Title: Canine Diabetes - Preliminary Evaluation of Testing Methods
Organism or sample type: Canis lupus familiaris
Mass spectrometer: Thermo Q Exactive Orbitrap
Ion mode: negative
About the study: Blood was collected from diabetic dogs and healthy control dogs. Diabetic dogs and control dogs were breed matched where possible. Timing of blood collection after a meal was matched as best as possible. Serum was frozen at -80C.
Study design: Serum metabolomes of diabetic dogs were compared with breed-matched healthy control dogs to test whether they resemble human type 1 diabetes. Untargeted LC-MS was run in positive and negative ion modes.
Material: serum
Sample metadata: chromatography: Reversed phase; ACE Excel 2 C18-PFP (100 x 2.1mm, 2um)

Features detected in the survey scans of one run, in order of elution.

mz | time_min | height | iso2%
150.0230 | 0.89 | 1.6e5 | -
91.0586 | 0.89 | 1.3e5 | -
242.0394 | 0.89 | 1.2e5 | -
208.9373 | 0.89 | 4.8e5 | -
198.0495 | 0.89 | 3.6e5 | -
181.0615 | 0.89 | 3.2e5 | -
364.0997 | 0.89 | 1.0e5 | -
168.0358 | 0.89 | 8.2e4 | -
367.1064 | 0.89 | 7.8e4 | -
201.0682 | 0.89 | 7.7e4 | -
186.9553 | 0.90 | 9.1e4 | -
216.9094 | 0.90 | 7.5e4 | -
89.0110 | 0.90 | 1.3e5 | -
224.0806 | 0.91 | 4.6e5 | 33
246.0624 | 0.91 | 3.6e5 | -
118.9420 | 0.91 | 2.2e5 | -
248.0594 | 0.91 | 1.1e5 | -
286.0693 | 0.91 | 1.1e5 | -
194.9274 | 0.91 | 9.5e4 | -
88.8989 | 0.91 | 8.7e4 | -
278.0992 | 0.91 | 6.0e5 | -
300.0811 | 0.91 | 3.0e5 | -
243.0275 | 0.91 | 1.9e5 | -
418.9028 | 0.91 | 1.0e5 | -
253.0568 | 0.91 | 1.0e5 | -
308.0524 | 0.91 | 9.9e4 | -
380.0833 | 0.91 | 8.2e4 | -
132.9950 | 0.91 | 7.9e4 | -
377.2149 | 0.91 | 7.9e4 | -
292.1151 | 0.91 | 7.5e4 | -
145.0982 | 0.91 | 5.0e5 | -
225.0214 | 0.91 | 1.5e5 | -
130.9985 | 0.91 | 1.0e5 | -
318.0618 | 0.91 | 7.6e4 | -
256.0914 | 0.92 | 3.7e5 | -
71.0132 | 0.92 | 2.8e5 | -
291.0578 | 0.92 | 1.2e5 | -
290.0876 | 0.92 | 1.1e5 | -
148.0285 | 0.92 | 1.0e5 | -
220.0826 | 0.92 | 8.5e4 | -
